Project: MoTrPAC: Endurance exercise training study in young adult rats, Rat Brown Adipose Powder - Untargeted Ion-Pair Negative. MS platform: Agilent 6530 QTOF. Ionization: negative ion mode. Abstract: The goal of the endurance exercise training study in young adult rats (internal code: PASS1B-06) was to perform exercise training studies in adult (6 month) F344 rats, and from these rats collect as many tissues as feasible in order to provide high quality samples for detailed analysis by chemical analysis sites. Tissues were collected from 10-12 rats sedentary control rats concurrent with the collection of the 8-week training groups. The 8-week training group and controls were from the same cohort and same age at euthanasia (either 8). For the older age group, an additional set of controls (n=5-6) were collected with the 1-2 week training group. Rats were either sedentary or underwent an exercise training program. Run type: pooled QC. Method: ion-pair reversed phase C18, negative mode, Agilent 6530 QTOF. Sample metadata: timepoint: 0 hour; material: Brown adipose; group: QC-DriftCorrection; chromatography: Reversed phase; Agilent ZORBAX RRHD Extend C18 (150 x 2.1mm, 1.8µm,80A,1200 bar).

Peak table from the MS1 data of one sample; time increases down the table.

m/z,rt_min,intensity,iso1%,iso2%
1067.185,15.14,5.6e3,37,-
1052.651,15.14,5.3e3,50,-
1152.163,15.14,4.4e3,29,-
639.327,15.14,4.3e3,31,-
834.531,15.14,4.0e3,52,29
680.363,15.14,3.7e3,42,-
1137.630,15.14,3.6e3,-,-
636.353,15.14,3.3e3,-,-
537.256,15.14,3.1e3,-,-
569.322,15.14,2.7e3,-,-
897.230,15.16,1.0e4,32,-
982.209,15.16,7.9e3,-,-
573.423,15.16,5.3e3,46,-
607.261,15.16,5.1e3,22,-
231.944,15.16,3.8e3,-,-
571.854,15.17,8.8e3,-,-
473.231,15.17,5.5e3,-,-
593.366,15.17,3.1e3,-,-
1081.719,15.17,2.9e3,-,-
629.245,15.17,2.7e3,-,-
457.400,15.17,2.4e3,-,-
424.178,15.19,1.2e4,-,-
486.876,15.19,8.4e3,-,-
401.899,15.19,6.8e3,-,-
656.831,15.19,6.4e3,-,-
594.265,15.19,6.3e3,-,-
741.809,15.19,6.0e3,-,-
509.155,15.19,5.9e3,35,-
679.110,15.19,5.6e3,30,-
594.132,15.19,5.2e3,-,-
826.786,15.19,5.1e3,-,-
911.763,15.19,4.1e3,-,-
297.244,15.19,4.1e3,-,-
367.231,15.19,3.7e3,-,-
764.088,15.19,3.6e3,-,-
996.741,15.19,3.6e3,-,-
656.365,15.19,3.4e3,42,-
849.064,15.19,3.1e3,-,-
764.225,15.19,2.8e3,-,-
573.308,15.19,2.5e3,-,-
574.331,15.19,2.5e3,-,-
1166.696,15.19,2.3e3,-,-
934.042,15.19,2.2e3,-,-
570.316,15.19,2.2e3,-,-
1103.998,15.19,2.2e3,-,-
679.248,15.21,3.1e3,-,-
568.322,15.21,2.4e3,-,-
736.056,15.21,2.2e3,-,-
438.268,15.22,5.6e3,-,-
502.294,15.22,5.4e3,-,-
886.211,15.22,5.3e3,38,-
1056.166,15.22,4.2e3,-,-
1141.142,15.22,4.1e3,-,-
801.529,15.22,2.5e3,-,-
716.255,15.24,1.1e4,30,-
801.234,15.24,9.3e3,27,-
563.271,15.24,9.3e3,27,-
425.258,15.24,7.5e3,26,-
604.363,15.24,7.2e3,49,-
971.188,15.24,6.2e3,27,-
458.349,15.24,6.1e3,42,-
461.322,15.24,5.9e3,33,-
549.320,15.24,5.7e3,47,-
648.250,15.24,5.3e3,-,-
713.354,15.24,4.6e3,-,-
673.367,15.24,3.9e3,47,-
733.226,15.24,3.8e3,-,-
543.326,15.24,3.5e3,-,-
923.653,15.24,3.3e3,-,-
383.221,15.24,3.2e3,-,-
692.315,15.24,3.0e3,-,-
386.196,15.24,3.0e3,-,-
161.093,15.24,2.9e3,-,-
540.350,15.24,2.6e3,-,-
719.274,15.24,2.5e3,-,-
818.204,15.24,2.5e3,-,-
940.622,15.24,2.3e3,-,-
461.363,15.24,2.2e3,-,-
668.314,15.26,1.1e4,31,-
687.385,15.26,8.6e3,45,-
924.372,15.26,7.4e3,50,-
753.292,15.26,7.3e3,33,-
838.269,15.26,7.1e3,-,-
585.305,15.26,7.1e3,-,-
460.284,15.26,5.8e3,-,-
923.247,15.26,4.6e3,-,-
684.409,15.26,3.1e3,34,-
665.342,15.26,2.5e3,-,-
481.331,15.27,6.5e3,32,-
707.212,15.27,6.1e3,18,-
1019.652,15.27,5.9e3,52,-
469.285,15.27,4.0e3,-,-
1163.645,15.27,3.8e3,-,-
792.189,15.27,3.5e3,-,-
877.168,15.27,2.8e3,-,-
566.502,15.27,2.6e3,-,-
526.459,15.27,2.3e3,-,-
513.311,15.27,2.3e3,-,-
962.144,15.27,2.2e3,-,-
622.234,15.29,7.9e3,19,-
359.222,15.29,7.5e3,-,-
1078.669,15.29,6.9e3,-,-
534.283,15.29,6.7e3,30,-
806.502,15.29,4.8e3,-,-
1117.567,15.29,3.7e3,76,-
983.214,15.29,2.5e3,-,-
796.550,15.29,2.3e3,-,-
727.413,15.29,2.3e3,47,-
1032.590,15.31,9.7e3,46,16
362.196,15.31,7.5e3,-,-
540.333,15.31,7.3e3,32,-
820.517,15.31,4.7e3,-,-
528.474,15.31,4.4e3,35,-
1131.680,15.31,3.5e3,-,-
530.305,15.31,3.3e3,-,-
515.275,15.31,3.1e3,-,-
905.567,15.31,2.7e3,52,-
455.411,15.32,5.7e3,-,-
1134.659,15.32,5.7e3,46,-
143.992,15.32,4.8e3,-,-
807.508,15.32,4.5e3,44,-
721.328,15.32,3.8e3,34,-
724.303,15.32,3.3e3,32,-
382.296,15.32,2.8e3,-,-
804.538,15.32,2.8e3,-,-
718.354,15.32,2.5e3,-,-
409.237,15.34,1.2e4,-,-
904.569,15.34,2.6e3,-,-
353.217,15.34,2.4e3,-,-
1004.337,15.36,1.2e4,52,19
1045.666,15.36,1.1e4,47,20
472.233,15.36,9.4e3,29,-
982.209,15.36,9.3e3,-,-
351.221,15.36,6.9e3,-,-
950.387,15.36,6.5e3,48,18
484.366,15.36,6.2e3,31,-
1067.649,15.36,4.3e3,57,-
502.374,15.36,3.7e3,27,-
568.348,15.36,3.6e3,-,-
381.247,15.36,3.0e3,-,-
424.344,15.36,2.2e3,-,-
413.292,15.37,1.1e4,24,-
572.318,15.37,9.9e3,32,-
1067.187,15.37,5.7e3,-,-
487.340,15.37,3.9e3,32,-
742.271,15.37,3.6e3,-,-
1152.627,15.37,3.6e3,58,-
569.345,15.37,3.4e3,-,-
827.251,15.37,2.7e3,-,-
205.084,15.37,2.4e3,-,-
1026.319,15.37,2.2e3,63,-
321.211,15.39,9.7e3,30,-
684.298,15.39,5.4e3,-,-
1143.582,15.39,4.8e3,58,20
966.641,15.39,3.0e3,54,-
481.308,15.39,2.9e3,-,-
608.356,15.39,2.3e3,-,-
957.596,15.41,1.1e4,48,-
1058.604,15.41,8.3e3,66,23
979.575,15.41,5.0e3,60,-
1064.553,15.41,3.1e3,-,-
645.275,15.41,2.7e3,-,-
1078.668,15.42,1.1e4,59,20
818.204,15.42,1.0e4,25,-
1084.620,15.42,7.6e3,55,19
903.183,15.42,5.6e3,40,-
1163.646,15.42,4.8e3,68,26
662.366,15.42,4.8e3,46,-
1169.597,15.42,4.7e3,55,-
988.158,15.42,4.3e3,34,-
541.291,15.42,3.6e3,54,-
506.326,15.42,2.6e3,-,-
1104.684,15.44,8.1e3,60,24
665.340,15.44,6.1e3,42,-
729.423,15.44,4.5e3,40,-
1052.335,15.44,4.3e3,41,27
435.252,15.44,3.8e3,-,-
498.248,15.44,3.8e3,30,-
1189.661,15.44,3.2e3,78,43
1073.135,15.44,2.9e3,51,-
566.349,15.44,2.7e3,44,-
609.354,15.44,2.6e3,37,-
1158.111,15.44,2.2e3,35,-
753.292,15.46,1.2e4,31,15
923.247,15.46,1.0e4,35,13
729.384,15.46,9.1e3,31,13
1008.223,15.46,7.5e3,45,-
774.565,15.46,6.9e3,54,-
748.550,15.46,5.1e3,38,-
1093.202,15.46,5.1e3,42,-
633.352,15.46,5.0e3,-,-
1178.178,15.46,3.8e3,-,-
529.428,15.46,3.0e3,-,-
630.377,15.46,2.4e3,-,-
313.169,15.46,2.4e3,-,-
395.248,15.47,6.8e3,27,-
741.809,15.47,5.7e3,-,-
826.788,15.47,5.6e3,-,-
507.442,15.47,5.0e3,38,-
420.200,15.47,3.3e3,-,-
821.434,15.47,3.0e3,56,-
417.224,15.47,2.4e3,-,-
656.832,15.49,6.3e3,-,-
848.580,15.49,5.2e3,-,-
822.567,15.49,4.6e3,-,-
911.766,15.49,3.9e3,-,-
509.149,15.49,2.5e3,-,-
413.291,15.50,6.6e3,-,-
511.305,15.50,5.4e3,-,-
949.541,15.50,2.4e3,-,-
1094.652,15.52,7.0e3,59,20
439.275,15.52,6.2e3,-,-
1194.163,15.52,6.1e3,39,-
1120.668,15.52,4.4e3,77,40
241.218,15.54,9.5e3,21,-
766.302,15.54,4.8e3,31,-
763.326,15.54,4.0e3,-,-
1179.630,15.54,2.8e3,71,-
576.357,15.54,2.3e3,-,-
521.262,15.55,1.2e4,27,-
1058.595,15.55,4.9e3,-,-
743.447,15.55,4.5e3,43,-
483.300,15.55,4.3e3,-,-
1143.572,15.55,3.4e3,-,-
518.287,15.55,3.1e3,-,-
740.473,15.55,2.7e3,36,-
1109.186,15.57,9.5e3,44,-
606.239,15.57,6.0e3,32,-
691.216,15.57,5.0e3,29,-
776.194,15.57,4.5e3,-,-
527.327,15.57,2.9e3,-,-
946.149,15.57,2.4e3,-,-
926.544,15.57,2.2e3,-,-
538.350,15.59,8.5e3,38,-
470.214,15.59,7.2e3,28,-
798.565,15.59,4.2e3,48,-
504.310,15.59,3.0e3,-,-
861.171,15.59,2.8e3,-,-
482.171,15.59,2.7e3,-,-
626.308,15.59,2.4e3,39,-
714.433,15.59,2.3e3,-,-
623.416,15.60,1.1e4,41,15
467.239,15.60,4.6e3,-,-
485.144,15.60,4.3e3,28,58
737.488,15.60,3.7e3,62,-
711.280,15.60,2.8e3,-,-
708.395,15.60,2.3e3,54,-
609.352,15.62,8.2e3,24,-
466.294,15.62,7.8e3,44,-
631.260,15.62,7.0e3,-,-
716.238,15.62,5.7e3,-,-
801.216,15.62,3.8e3,-,-
886.193,15.62,3.8e3,-,-
594.343,15.62,3.3e3,-,-
606.377,15.62,2.9e3,38,-
358.297,15.62,2.8e3,-,-
377.237,15.62,2.3e3,-,-
1056.149,15.62,2.2e3,-,-
605.454,15.64,5.3e3,-,-
475.246,15.64,4.9e3,-,-
606.458,15.64,3.4e3,-,-
546.285,15.64,2.6e3,-,-
971.170,15.64,2.5e3,-,-
699.386,15.64,2.4e3,-,-
560.225,15.64,2.3e3,-,-
826.269,15.65,7.3e3,28,13
656.315,15.65,7.2e3,31,-
632.258,15.65,6.0e3,33,-
741.293,15.65,3.9e3,44,-
596.281,15.65,3.9e3,-,-
996.225,15.65,3.5e3,35,-
547.277,15.67,9.6e3,23,-
449.189,15.67,7.1e3,24,-
788.582,15.67,6.6e3,44,-
717.233,15.67,6.4e3,28,-
802.211,15.67,5.6e3,-,-
680.297,15.67,5.4e3,36,-
911.246,15.67,4.6e3,31,-
887.189,15.67,3.9e3,-,-
1081.202,15.67,2.7e3,54,-
1057.142,15.67,2.5e3,-,-
531.191,15.67,2.5e3,-,-
495.301,15.67,2.2e3,-,-
663.458,15.69,9.9e3,35,16
666.433,15.69,9.7e3,32,-
443.240,15.69,8.6e3,25,-
461.145,15.69,8.3e3,23,42
883.677,15.69,7.3e3,43,-
609.528,15.69,4.5e3,58,-
774.566,15.69,4.1e3,39,-
528.217,15.69,2.8e3,-,-
765.276,15.69,2.7e3,44,-
972.166,15.69,2.6e3,52,-
1122.996,15.69,2.6e3,-,-
748.436,15.69,2.5e3,-,-
384.237,15.69,2.3e3,-,-
458.170,15.69,2.3e3,-,-
534.166,15.69,2.2e3,-,-
1038.019,15.70,2.8e3,-,-
567.343,15.70,2.4e3,-,-
826.787,15.72,1.1e4,-,-
1081.720,15.72,8.1e3,-,-
1166.697,15.72,6.8e3,-,-
416.284,15.72,3.2e3,-,-
868.065,15.72,2.8e3,-,-
495.140,15.72,2.2e3,-,-
665.095,15.72,2.2e3,-,-
626.349,15.74,2.9e3,45,-
566.101,15.74,2.6e3,-,-
414.227,15.75,1.2e4,23,-
543.342,15.75,1.1e4,28,-
411.252,15.75,9.7e3,30,-
735.243,15.75,4.5e3,-,-
384.312,15.75,3.6e3,33,-
387.287,15.75,2.5e3,-,-
802.598,15.75,2.2e3,46,-
565.288,15.77,5.9e3,-,-
852.612,15.77,5.8e3,51,-
805.441,15.77,4.7e3,62,20
650.265,15.77,4.0e3,34,-
706.312,15.77,3.8e3,-,-
450.299,15.77,2.8e3,-,-
1180.194,15.79,9.0e3,32,-
1108.716,15.79,7.2e3,59,24
540.365,15.79,4.9e3,40,-
1193.693,15.79,4.5e3,72,-
664.383,15.79,4.3e3,-,-
623.336,15.79,2.2e3,-,-
1095.218,15.80,1.1e4,35,12
667.356,15.80,5.9e3,33,-
834.531,15.80,2.2e3,44,-
472.246,15.82,2.4e3,-,-
100.934,15.82,2.3e3,-,-
349.236,15.82,2.2e3,-,-
974.386,15.84,4.3e3,63,-
1059.361,15.84,2.6e3,59,-
996.742,15.85,8.6e3,-,-
569.357,15.85,5.3e3,46,-
596.356,15.85,3.1e3,-,-
481.124,15.85,2.4e3,-,-
911.765,15.87,1.1e4,-,-
401.899,15.87,1.0e4,-,-
602.349,15.87,7.9e3,47,-
610.373,15.87,6.1e3,58,-
651.079,15.87,2.5e3,29,-
701.400,15.87,2.5e3,-,-
566.381,15.87,2.3e3,-,-
486.877,15.89,1.2e4,-,-
953.041,15.89,3.0e3,-,-
755.445,15.89,2.8e3,60,-
715.416,15.90,7.7e3,43,15
231.944,15.90,5.4e3,-,-
316.921,15.90,5.3e3,-,-
712.440,15.90,2.7e3,47,-
800.394,15.90,2.2e3,51,-
744.287,15.92,8.9e3,38,7
829.265,15.92,7.8e3,36,-
999.220,15.92,5.8e3,-,-
914.242,15.92,5.3e3,36,-
250.145,15.92,5.0e3,-,-
494.300,15.92,4.6e3,-,-
544.283,15.92,4.6e3,-,-
1084.198,15.92,4.1e3,-,-
1054.350,15.92,4.0e3,-,-
1169.173,15.92,3.1e3,-,-
390.310,15.92,3.0e3,-,-
450.300,15.92,3.0e3,-,-
491.322,15.92,2.3e3,-,-
905.197,15.94,1.0e4,45,-
990.174,15.94,7.6e3,-,-
390.226,15.94,7.0e3,30,-
387.251,15.94,6.0e3,28,-
1075.151,15.94,5.7e3,-,-
489.357,15.94,4.0e3,37,-
571.352,15.94,3.0e3,-,-
205.083,15.94,2.6e3,-,-
161.093,15.94,2.4e3,-,-
961.625,15.95,1.2e4,44,17
970.670,15.95,6.0e3,42,-
486.380,15.95,5.8e3,-,-
983.607,15.95,5.2e3,-,-
1068.584,15.95,3.5e3,-,-
1173.629,15.97,7.3e3,66,25
543.306,15.97,7.1e3,-,-
828.611,15.97,5.6e3,53,-
1075.712,15.97,4.2e3,89,33
644.317,15.97,3.5e3,-,-
647.292,15.97,2.9e3,-,-
500.263,15.99,3.8e3,-,-
415.308,16.00,8.9e3,-,-
437.268,16.00,5.5e3,-,-
749.358,16.00,5.0e3,33,-
835.550,16.00,4.5e3,53,-
1187.744,16.00,4.0e3,61,-
848.549,16.00,2.9e3,-,-
560.334,16.00,2.2e3,-,-
568.363,16.02,1.1e4,34,-
1190.720,16.02,6.4e3,65,21
558.332,16.02,5.0e3,-,-
746.384,16.02,4.2e3,34,-
